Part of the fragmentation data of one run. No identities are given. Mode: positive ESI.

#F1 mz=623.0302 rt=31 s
mz: 125.991; 143.069; 185.081; 203.094; 248.982; 274.932; 287.946; 290.928; 329.955; 331.954; 351.959; 353.956; 391.972; 393.970; 413.981; 415.978; 455.987; 475.988; 477.989; 540.004; 558.017; 623.030
Int.: 1766; 1921; 1491; 1301; 2076; 1658; 1790; 3019; 1491; 2530; 1515; 2351; 1313; 4880; 2994; 1754; 3495; 5906; 5632; 9628; 3163; 9999

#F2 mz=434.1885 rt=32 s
mz: 98.098; 99.054; 112.038; 126.100; 127.086; 145.042; 159.061; 169.097; 173.075; 185.111; 194.048; 201.069; 202.068; 230.132; 240.175; 257.200; 272.148; 306.133; 323.155; 392.182; 416.175; 434.189
Int.: 277; 301; 546; 359; 1044; 301; 680; 3337; 264; 258; 277; 1321; 266; 306; 490; 453; 677; 330; 506; 446; 277; 9999

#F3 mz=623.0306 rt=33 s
mz: 143.071; 203.090; 269.940; 285.950; 289.944; 290.929; 292.923; 331.954; 333.954; 351.960; 393.971; 395.962; 413.976; 415.974; 416.955; 455.988; 457.980; 475.991; 477.986; 540.006; 558.015; 623.031
Int.: 1927; 1475; 1562; 1540; 1748; 2578; 1648; 4384; 1841; 1727; 4298; 1627; 3096; 1863; 1346; 2829; 1418; 4463; 3819; 9999; 4162; 9350

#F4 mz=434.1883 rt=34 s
mz: 127.085; 129.090; 141.104; 150.008; 159.058; 169.099; 183.111; 201.069; 218.093; 303.136; 304.099; 307.131; 323.154; 434.188
Int.: 500; 454; 657; 1203; 579; 2064; 434; 1210; 493; 763; 730; 684; 769; 9999

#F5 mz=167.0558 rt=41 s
mz: 103.054; 104.059; 120.080; 121.083; 124.086; 126.055; 167.058
Int.: 4250; 621; 9999; 2058; 516; 733; 2428

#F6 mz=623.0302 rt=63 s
mz: 125.990; 250.911; 269.938; 287.948; 289.944; 291.938; 292.922; 311.949; 331.954; 351.960; 393.968; 395.969; 413.975; 415.971; 455.985; 457.984; 475.994; 477.989; 540.005; 541.010; 558.015; 623.030
Int.: 1053; 1028; 1481; 1873; 1465; 1211; 1137; 1104; 2498; 2703; 4487; 1082; 2203; 2839; 3125; 1028; 4466; 3872; 9179; 1652; 3546; 9999

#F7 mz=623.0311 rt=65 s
mz: 245.937; 246.920; 247.930; 267.940; 289.941; 311.947; 331.955; 351.956; 353.952; 373.967; 393.972; 413.979; 415.973; 433.988; 455.987; 457.981; 475.991; 477.988; 540.005; 541.008; 558.015; 623.029
Int.: 999; 1083; 1346; 1074; 1239; 1134; 2267; 2227; 1070; 949; 3648; 1889; 2078; 1050; 3392; 1110; 3298; 4746; 9167; 1157; 3239; 9999

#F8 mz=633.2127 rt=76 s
mz: 268.075; 311.091; 328.100; 329.103
Int.: 1722; 481; 9999; 1285

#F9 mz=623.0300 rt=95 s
mz: 269.936; 287.945; 289.943; 290.929; 291.939; 309.949; 331.953; 333.950; 351.960; 353.956; 393.970; 395.965; 413.977; 415.972; 416.964; 455.985; 475.993; 477.991; 540.005; 541.012; 558.014; 623.030
Int.: 2232; 1154; 2423; 1673; 1270; 1137; 3418; 1677; 1775; 1323; 3995; 1806; 2866; 2468; 1358; 3195; 2533; 4704; 9235; 1172; 3662; 9999

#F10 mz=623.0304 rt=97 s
mz: 269.935; 274.933; 289.942; 311.948; 329.958; 331.955; 351.960; 353.956; 371.966; 373.966; 391.975; 393.970; 395.966; 413.977; 415.970; 455.986; 475.991; 477.989; 540.004; 541.010; 558.015; 623.030
Int.: 1379; 1631; 1436; 1631; 1216; 2640; 2279; 1258; 1163; 1231; 1436; 5906; 1399; 2953; 1174; 4726; 4494; 4882; 9999; 1737; 5446; 9901

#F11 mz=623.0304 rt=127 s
mz: 125.992; 269.936; 287.948; 289.946; 290.928; 291.939; 329.954; 331.952; 333.947; 349.967; 353.954; 393.971; 395.965; 413.976; 415.970; 455.987; 475.995; 477.987; 540.004; 541.010; 558.016; 623.032
Int.: 1005; 1229; 905; 1326; 1310; 1024; 993; 2134; 893; 874; 843; 2771; 1047; 4037; 1539; 2234; 2663; 4156; 7404; 1179; 2834; 9999

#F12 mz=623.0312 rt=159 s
mz: 185.948; 269.940; 274.934; 287.947; 289.943; 291.937; 292.920; 331.953; 333.949; 351.961; 373.963; 393.969; 413.975; 415.974; 455.983; 457.985; 475.991; 477.991; 540.004; 540.063; 558.013; 623.030
Int.: 1201; 1663; 1071; 1449; 1865; 1004; 1127; 2921; 1612; 2340; 1099; 5856; 3326; 2493; 4076; 1088; 4289; 6941; 9028; 992; 3783; 9999

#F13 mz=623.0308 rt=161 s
mz: 247.932; 269.935; 287.950; 289.942; 291.937; 311.946; 331.952; 333.949; 349.964; 351.956; 352.946; 393.969; 413.976; 415.970; 455.985; 457.982; 475.991; 477.986; 540.003; 541.006; 558.014; 623.031
Int.: 1108; 1088; 1276; 1202; 1364; 1315; 2481; 1196; 1153; 1457; 1117; 4097; 4048; 1689; 3398; 1408; 2256; 4189; 7617; 1108; 3723; 9999

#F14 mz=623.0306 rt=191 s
mz: 206.967; 269.937; 289.942; 290.926; 309.951; 311.943; 331.954; 349.959; 351.960; 373.964; 393.968; 413.975; 415.971; 455.985; 475.992; 477.989; 478.989; 540.006; 541.003; 558.018; 559.021; 623.032
Int.: 1135; 1197; 2513; 1213; 1343; 1659; 2134; 1146; 2116; 1383; 2952; 2963; 1817; 3410; 2524; 3845; 1592; 9999; 1067; 4137; 1406; 9037

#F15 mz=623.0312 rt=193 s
mz: 125.995; 269.937; 287.949; 289.942; 290.925; 311.945; 329.960; 331.953; 333.947; 351.959; 373.960; 393.973; 395.966; 413.978; 415.972; 455.987; 475.992; 477.987; 540.004; 541.002; 558.015; 623.032
Int.: 1255; 982; 1126; 2510; 906; 885; 1443; 1577; 1137; 1882; 1126; 3309; 1357; 2000; 1796; 2895; 2879; 3079; 9967; 1400; 3471; 9999

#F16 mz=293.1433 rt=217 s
mz: 133.084; 144.076; 145.018; 152.061; 161.066; 163.030; 166.092; 174.072; 177.114; 188.099; 189.045; 196.084; 199.127; 205.092; 207.053; 218.095; 233.070; 251.078; 271.141; 277.095; 285.157; 293.144
Int.: 716; 460; 448; 366; 448; 440; 787; 650; 452; 452; 958; 631; 526; 592; 790; 381; 1269; 1063; 456; 1367; 518; 9999

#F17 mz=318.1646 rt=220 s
mz: 111.037; 122.065; 133.084; 144.077; 166.089; 175.096; 177.111; 188.102; 210.118; 219.125; 221.141; 232.129; 243.148; 254.145; 265.163; 277.098; 283.179; 307.173; 315.657; 316.158; 318.165
Int.: 410; 229; 663; 836; 514; 392; 885; 986; 524; 260; 371; 618; 437; 496; 527; 229; 298; 625; 1128; 1072; 9999

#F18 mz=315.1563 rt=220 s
mz: 133.086; 144.077; 152.058; 166.090; 174.072; 177.109; 183.077; 188.104; 189.041; 199.120; 210.115; 218.101; 221.139; 233.070; 251.081; 277.093; 285.157; 293.140; 296.180; 307.170; 307.677; 315.156
Int.: 1931; 1736; 448; 2293; 448; 2546; 448; 1600; 806; 468; 2184; 464; 1177; 757; 578; 957; 684; 810; 1568; 1767; 513; 9999

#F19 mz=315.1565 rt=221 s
mz: 133.086; 144.075; 145.016; 166.089; 174.072; 177.114; 183.082; 188.101; 210.117; 221.138; 233.069; 240.111; 243.152; 249.115; 277.094; 296.182; 296.681; 297.177; 301.155; 307.173; 307.672; 315.156
Int.: 2258; 2145; 710; 2519; 856; 2284; 1250; 1365; 983; 704; 1446; 1117; 774; 647; 1091; 1599; 1142; 691; 685; 1567; 1085; 9999

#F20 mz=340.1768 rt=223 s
mz: 99.044; 133.086; 134.091; 144.078; 166.089; 175.096; 177.111; 188.103; 210.116; 217.107; 221.137; 232.129; 254.142; 263.150; 287.151; 307.178; 329.187; 329.689; 337.178; 337.672; 338.173; 340.178
Int.: 323; 1097; 281; 1186; 1196; 420; 918; 1153; 1142; 406; 428; 479; 279; 204; 253; 428; 929; 283; 240; 822; 604; 9999

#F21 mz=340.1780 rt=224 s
mz: 133.085; 144.076; 151.040; 166.089; 177.112; 178.117; 179.118; 188.103; 196.059; 210.114; 221.139; 232.127; 254.138; 265.162; 305.163; 329.186; 329.688; 330.188; 337.176; 337.670; 338.176; 340.178
Int.: 592; 985; 194; 766; 407; 171; 145; 783; 170; 363; 222; 274; 303; 148; 202; 489; 563; 199; 319; 792; 301; 9999

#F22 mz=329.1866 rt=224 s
mz: 102.068; 124.080; 133.086; 134.087; 144.078; 146.091; 155.099; 166.092; 173.128; 177.112; 178.118; 188.103; 199.125; 210.116; 221.139; 222.143; 232.126; 265.162; 283.170; 318.195; 318.698; 329.187
Int.: 951; 1645; 9999; 1200; 3774; 1916; 3403; 3320; 966; 8642; 2120; 4279; 921; 2536; 2981; 1155; 1985; 1463; 1079; 1238; 1335; 944

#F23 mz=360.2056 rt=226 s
mz: 99.041; 133.086; 144.076; 155.072; 166.090; 175.098; 177.112; 188.102; 210.115; 217.106; 219.122; 221.139; 232.129; 233.069; 241.135; 243.124; 254.144; 277.094; 305.158; 340.711; 351.200; 351.701
Int.: 1662; 6533; 2939; 1669; 3881; 1792; 5000; 7587; 4110; 1662; 1975; 1746; 1784; 1646; 1761; 1486; 1263; 2044; 1975; 2029; 9999; 2022

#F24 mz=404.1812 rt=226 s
mz: 112.090; 120.081; 123.047; 123.963; 133.083; 137.062; 149.059; 177.115; 191.069; 192.072; 205.091; 382.159; 383.651; 404.181
Int.: 1014; 920; 869; 832; 890; 565; 695; 558; 2136; 521; 565; 1346; 941; 9999

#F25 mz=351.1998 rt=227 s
mz: 102.068; 133.086; 134.089; 144.076; 146.093; 155.098; 166.090; 175.098; 177.112; 178.115; 188.102; 199.125; 210.116; 221.138; 232.129; 243.149; 265.162; 283.178; 309.191; 340.210; 340.708; 351.196
Int.: 645; 9999; 950; 4992; 1335; 2588; 4084; 761; 8490; 852; 3161; 2073; 2436; 3005; 838; 1371; 1255; 635; 936; 1451; 1139; 943

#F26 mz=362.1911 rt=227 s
mz: 131.071; 133.085; 144.077; 155.070; 166.090; 177.112; 178.113; 188.104; 210.117; 221.139; 232.128; 243.116; 254.141; 259.114; 276.152; 351.199; 351.701; 352.202; 359.176; 359.685; 360.188; 362.191
Int.: 162; 741; 898; 161; 1112; 461; 158; 873; 719; 221; 373; 151; 323; 152; 197; 944; 823; 152; 225; 741; 188; 9999

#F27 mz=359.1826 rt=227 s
mz: 133.085; 144.076; 155.099; 166.089; 177.113; 188.103; 196.083; 199.127; 210.115; 221.138; 232.129; 254.143; 265.166; 276.154; 340.209; 340.711; 341.211; 348.720; 351.200; 351.701; 352.203; 359.183
Int.: 9921; 5532; 2907; 4892; 8027; 7856; 1284; 2270; 2766; 2315; 2286; 1947; 1492; 1056; 8359; 3049; 1185; 1483; 5600; 1507; 1424; 9999

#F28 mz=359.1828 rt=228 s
mz: 102.068; 124.080; 133.086; 144.076; 146.091; 155.098; 166.092; 168.107; 175.094; 177.112; 177.141; 188.102; 199.124; 210.117; 218.094; 221.138; 243.151; 265.167; 340.207; 348.724; 351.198; 359.181
Int.: 1010; 961; 9418; 2097; 2218; 5444; 1603; 1369; 1759; 9999; 876; 1369; 1914; 1179; 953; 3977; 1341; 1617; 3906; 939; 1949; 3530

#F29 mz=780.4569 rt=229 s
mz: 111.045; 129.054; 133.086; 135.040; 177.111; 243.122; 265.172; 287.149; 613.345; 763.433; 764.446; 766.438; 780.457
Int.: 1102; 819; 2438; 463; 1316; 443; 436; 578; 517; 1954; 853; 544; 9999

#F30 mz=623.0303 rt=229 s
mz: 125.990; 248.978; 274.931; 287.947; 289.941; 329.963; 331.954; 349.961; 351.958; 373.963; 391.972; 393.972; 413.974; 415.972; 455.988; 457.978; 475.992; 477.989; 540.005; 541.008; 558.018; 623.031
Int.: 1335; 1814; 1639; 1663; 2254; 1606; 3598; 1519; 2182; 1566; 1263; 4437; 3525; 2909; 2342; 2214; 3965; 5235; 9486; 1519; 3509; 9999

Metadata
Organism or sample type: Homo sapiens
MS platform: maXis
Study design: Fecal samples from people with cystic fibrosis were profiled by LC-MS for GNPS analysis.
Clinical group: cystic fibrosis
Material: feces
Study: CF Fecal study
Repository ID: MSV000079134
